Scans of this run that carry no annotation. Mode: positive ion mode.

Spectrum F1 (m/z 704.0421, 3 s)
84.9594	4
602.0290	15
644.0100	100
645.0112	16

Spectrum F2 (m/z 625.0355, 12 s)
477.9885	4
540.0056	10
558.0162	4
622.0284	100
623.0315	18

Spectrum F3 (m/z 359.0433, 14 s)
132.0024	29
146.0177	7
160.0332	6
175.0446	7
189.0615	8
199.9902	37
204.0241	32
226.0062	7
255.0322	30
257.0476	13
269.0484	100
270.0499	15
283.0294	5
287.0581	8
301.0390	46
302.0406	5
315.0541	7
359.0422	66

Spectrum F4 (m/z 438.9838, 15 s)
80.9477	13
82.9456	5
138.9055	7
140.9035	4
160.0342	3
164.9297	8
191.0402	5
196.8642	4
198.8627	6
199.9915	7
255.0334	7
256.8202	3
323.0206	3
335.0174	5
381.0236	28
382.0222	3
403.0078	100
404.0119	11

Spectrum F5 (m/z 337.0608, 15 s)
96.9213	9
132.0026	39
138.0517	14
146.0186	19
160.0343	12
162.0495	10
175.0444	18
178.0081	26
189.0606	8
203.0768	27
204.0240	60
217.0554	10
221.0515	8
233.0489	22
247.0616	7
261.0439	11
279.0558	65
337.0613	100

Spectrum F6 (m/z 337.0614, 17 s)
132.0029	61
138.0523	16
146.0182	42
160.0345	12
175.0442	26
178.0087	30
189.0613	7
190.0096	6
203.0764	34
204.0241	82
217.0558	11
221.0503	11
233.0506	22
235.0664	7
247.0659	8
261.0480	14
279.0559	86
337.0617	100

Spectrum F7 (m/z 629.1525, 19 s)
293.0966	4
315.0804	14
331.0454	9
337.0626	100
338.0657	15
393.0246	3

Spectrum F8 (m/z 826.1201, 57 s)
188.0700	32
189.0726	3
205.0967	17
622.0299	100
623.0306	15

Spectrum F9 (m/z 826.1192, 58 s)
188.0709	32
189.0736	5
205.0972	14
622.0289	100
623.0340	15

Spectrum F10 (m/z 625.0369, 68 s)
477.9897	4
540.0067	11
558.0165	4
622.0287	100
623.0317	17

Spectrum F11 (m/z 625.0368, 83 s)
477.9896	5
540.0063	11
558.0167	3
622.0289	100
623.0319	18

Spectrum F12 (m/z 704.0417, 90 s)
582.0157	5
602.0311	10
644.0113	100
645.0148	19
686.9767	5

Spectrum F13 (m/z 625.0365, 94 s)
477.9894	4
540.0061	11
558.0178	3
622.0289	100
623.0320	17

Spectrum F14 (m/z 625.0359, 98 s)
477.9895	5
540.0064	12
558.0167	4
622.0289	100
623.0312	18

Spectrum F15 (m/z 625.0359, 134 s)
477.9897	4
540.0060	11
558.0168	4
622.0290	100
623.0317	18

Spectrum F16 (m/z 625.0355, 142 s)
477.9898	4
540.0067	11
558.0165	4
622.0292	100
623.0324	17

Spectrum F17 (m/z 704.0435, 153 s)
602.0186	9
644.0109	100
645.0164	19
685.9760	5

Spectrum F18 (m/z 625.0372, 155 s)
477.9896	4
540.0063	10
558.0157	3
622.0286	100
623.0308	17

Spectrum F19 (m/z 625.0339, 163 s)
477.9895	4
540.0067	11
558.0170	4
622.0288	100
623.0316	17

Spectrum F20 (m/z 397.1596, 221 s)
113.0203	1
133.9697	1
234.1461	1
361.1815	10
397.1595	100

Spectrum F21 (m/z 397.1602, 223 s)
361.1847	8
397.1590	100

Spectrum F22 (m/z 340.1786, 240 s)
140.0720	100
237.1110	80
338.1731	81

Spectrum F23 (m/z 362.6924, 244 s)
110.0731	100
123.0825	55
218.1586	55
219.1546	56
362.6924	78

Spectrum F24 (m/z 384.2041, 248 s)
156.1373	17
183.1495	13
205.1320	28
251.0864	11
381.6883	12
382.1479	12
384.2051	100

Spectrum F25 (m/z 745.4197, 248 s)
705.9859	8
745.4181	100

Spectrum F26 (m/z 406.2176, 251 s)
152.0599	13
218.1928	18
224.1251	40
246.1840	25
403.2131	17
406.2188	100

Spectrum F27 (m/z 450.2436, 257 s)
425.2219	2
436.2702	3
447.2336	9
447.7384	6
448.2285	3
450.2442	100

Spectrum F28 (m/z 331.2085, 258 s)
199.1230	1
200.1172	1
210.0917	1
212.0974	2
227.1187	5
240.0876	3
241.0973	2
255.1130	17
256.1172	2
268.0840	3
273.1201	2
283.1031	1
329.1944	7
331.2095	100

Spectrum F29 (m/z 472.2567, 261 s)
142.9414	5
189.0414	3
233.0682	3
251.0777	3
469.7478	5
472.2566	100

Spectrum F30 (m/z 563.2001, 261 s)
389.2296	4
527.2213	10
528.2201	2
529.2157	3
563.2000	100

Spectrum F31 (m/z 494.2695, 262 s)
89.0607	1
133.0818	1
144.0728	1
157.0175	1
177.1126	2
320.1318	1
332.2243	2
455.1790	1
491.1597	17
491.2606	6
491.7647	3
492.1591	4
492.2895	3
494.2701	100

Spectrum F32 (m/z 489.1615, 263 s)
133.0840	3
142.9370	3
177.1115	2
277.1007	2
333.0635	2
367.0360	2
370.0118	2
385.0518	2
453.1885	14
454.1984	3
455.1814	2
487.2697	3
489.1638	100

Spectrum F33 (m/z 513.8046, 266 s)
80.9480	29
89.0604	61
133.0850	37
144.0736	28
205.0363	28
346.2358	51
511.3088	100
512.2805	47

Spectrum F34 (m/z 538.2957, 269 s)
177.1097	2
250.1783	3
339.1110	3
535.7958	5
536.3233	3
538.2946	100

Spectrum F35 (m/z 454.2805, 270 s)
262.2129	4
272.2029	4
290.2125	68
291.2140	14
308.2201	5
436.2694	18
437.2693	2
438.2744	3
452.2637	2
454.2800	100

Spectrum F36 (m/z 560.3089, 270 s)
134.0872	1
140.0658	1
144.0770	2
177.1126	1
199.0193	2
217.0306	2
387.2145	2
422.1280	1
557.2947	5
557.8046	3
558.2823	2
558.3184	2
560.3087	100

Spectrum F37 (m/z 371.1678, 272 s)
100.9706	4
163.1115	8
209.1153	4
247.9306	3
279.9801	4
369.2308	3
371.1669	100

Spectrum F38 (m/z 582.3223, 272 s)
177.1138	2
558.0137	2
579.3160	3
580.3367	1
582.3221	100

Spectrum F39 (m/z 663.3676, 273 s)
134.0906	6
602.0099	5
613.3389	6
622.0252	21
660.3459	7
663.3667	100

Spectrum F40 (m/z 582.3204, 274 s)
80.0548	5
80.9491	5
89.0601	6
133.0841	7
144.0760	6
346.2391	8
398.9748	7
522.2694	5
558.0266	6
582.3194	100

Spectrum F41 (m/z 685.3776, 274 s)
377.2904	4
682.8719	8
683.3997	5
685.3767	100

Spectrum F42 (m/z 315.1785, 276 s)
149.0595	12
157.0154	5
315.1786	100

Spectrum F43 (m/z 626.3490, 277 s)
477.9881	3
478.9908	4
541.0087	11
559.0184	3
622.0252	4
623.0316	100
624.0344	30
626.3478	5

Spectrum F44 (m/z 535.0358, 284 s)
142.0677	4
144.0846	5
183.9518	4
188.0737	41
189.0780	6
293.9588	16
300.9930	5
301.9814	19
302.9883	100
303.9912	15
304.9849	5
319.9906	6
347.9695	12
348.9763	64
349.9760	14
350.9716	6
445.1609	4
535.0324	18

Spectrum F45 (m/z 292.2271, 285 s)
120.0799	12
121.0911	4
132.0686	6
163.1361	7
176.1437	6
178.1553	4
234.1852	5
246.2199	11
262.1822	8
274.2183	57
275.2173	20
292.2266	100

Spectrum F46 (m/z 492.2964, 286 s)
217.0808	4
346.2413	17
474.2868	10
492.2979	100

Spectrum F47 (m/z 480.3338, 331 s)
209.1329	4
250.1813	10
295.0546	4
316.2646	53
317.2665	9
334.2787	9
478.3282	5
480.3300	100

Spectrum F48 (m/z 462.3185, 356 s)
113.0250	6
117.0532	14
135.0812	5
141.0170	38
149.0583	9
165.0912	15
173.0948	8
191.1062	100
192.1097	14
205.1208	41
206.1265	9
217.1219	34
218.1257	5
231.1360	6
245.1534	13
287.2012	30
316.2638	10
462.3195	10

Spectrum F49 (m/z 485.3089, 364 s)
255.1755	3
482.2802	3
483.2915	17
485.3072	100

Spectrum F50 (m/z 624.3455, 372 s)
255.2105	13
393.9708	3
477.9897	5
540.0067	12
558.0167	4
622.0284	100

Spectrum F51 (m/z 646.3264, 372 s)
451.2821	10
452.2857	4
469.2926	100
470.2954	30
471.2940	3
511.3064	6
644.0156	5
646.3237	11

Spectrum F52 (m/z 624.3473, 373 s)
255.2107	6
477.9901	5
540.0066	12
558.0169	4
622.0289	100

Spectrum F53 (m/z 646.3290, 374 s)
199.0217	7
451.2844	11
452.2876	5
469.2932	100
470.2975	34
471.2936	10
644.0098	13
644.4041	5
646.3311	16

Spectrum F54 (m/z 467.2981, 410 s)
244.1412	4
465.2820	29
467.2978	100

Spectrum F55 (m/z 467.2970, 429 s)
465.2226	5
465.2815	14
467.2978	100

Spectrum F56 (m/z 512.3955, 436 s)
81.0724	3
102.0933	9
123.1161	10
255.2334	35
256.2340	7
272.2621	5
312.2887	100
313.2931	24
338.3099	7
512.3923	20

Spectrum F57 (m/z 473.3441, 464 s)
140.0381	19
473.3452	100

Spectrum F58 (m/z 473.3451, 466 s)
140.0378	17
473.3433	100

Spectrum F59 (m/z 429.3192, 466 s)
80.9496	3
311.2937	16
355.2170	5
373.2246	3
429.3177	100

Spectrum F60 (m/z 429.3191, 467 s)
311.2959	21
371.1949	5
429.3195	100

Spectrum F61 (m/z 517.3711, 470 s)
315.1909	3
343.2253	12
344.2237	4
517.3723	100

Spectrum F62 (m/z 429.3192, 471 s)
123.1176	5
311.2942	13
312.2928	5
337.2106	4
371.1882	6
429.3187	100

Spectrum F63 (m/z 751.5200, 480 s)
343.2187	3
751.5176	100

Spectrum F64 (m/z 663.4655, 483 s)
263.1288	1
308.7620	1
343.2256	2
345.2360	2
453.1260	1
663.4653	100

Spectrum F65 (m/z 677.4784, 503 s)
163.0729	2
647.9570	2
677.4814	100

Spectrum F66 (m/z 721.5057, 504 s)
721.5077	100

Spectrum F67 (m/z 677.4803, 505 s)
353.2650	4
677.4803	100

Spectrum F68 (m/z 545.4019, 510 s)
256.8175	3
494.0148	3
545.4019	100

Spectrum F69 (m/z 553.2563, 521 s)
298.3462	4
419.1821	4
550.6279	100
551.6344	46
553.2541	87

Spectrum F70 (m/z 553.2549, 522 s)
550.6279	100
551.3544	3
551.6330	39
553.2547	45

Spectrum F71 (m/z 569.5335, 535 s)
77.0040	3
117.0362	6
117.0721	3
123.0422	4
131.0874	3
181.0816	8
193.0829	7
211.0939	5
251.0871	4
311.3102	3
313.2891	6
317.2485	5
551.5212	11
552.5327	4
553.5119	3
566.6196	3
567.6265	6
569.5308	100

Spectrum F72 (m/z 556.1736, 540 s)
207.0336	14
223.0639	90
225.0437	44
227.0455	11
266.9981	24
281.0516	40
285.0127	29
286.0056	11
287.0034	10
297.0825	12
299.0626	45
300.0620	19
355.0685	100
356.0696	36
357.0649	34
371.0999	23
373.1073	12
552.6428	20

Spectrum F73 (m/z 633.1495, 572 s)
123.0375	3
223.0627	7
225.0557	4
227.0410	3
266.9999	2
287.0119	4
299.0659	3
300.0589	3
301.0620	5
302.0638	2
355.0728	4
356.0718	7
357.0682	9
358.0701	4
359.0680	3
360.0330	2
361.0244	4
633.1505	100

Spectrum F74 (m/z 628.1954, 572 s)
73.0485	9
207.0328	10
223.0634	48
224.0648	11
225.0439	23
267.0000	21
281.0506	13
282.0522	9
285.0088	36
299.0609	40
300.0642	11
341.0192	13
355.0691	100
356.0695	34
357.0674	32
359.0274	21
371.1022	20
429.0894	10

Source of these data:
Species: Homo sapiens
Acquired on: maXis
Preparation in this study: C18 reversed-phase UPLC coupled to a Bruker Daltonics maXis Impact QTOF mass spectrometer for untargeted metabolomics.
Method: C18 RP-UPLC, Bruker maXis Impact
Study: ONR Fecal match - ONR Plasma match
MassIVE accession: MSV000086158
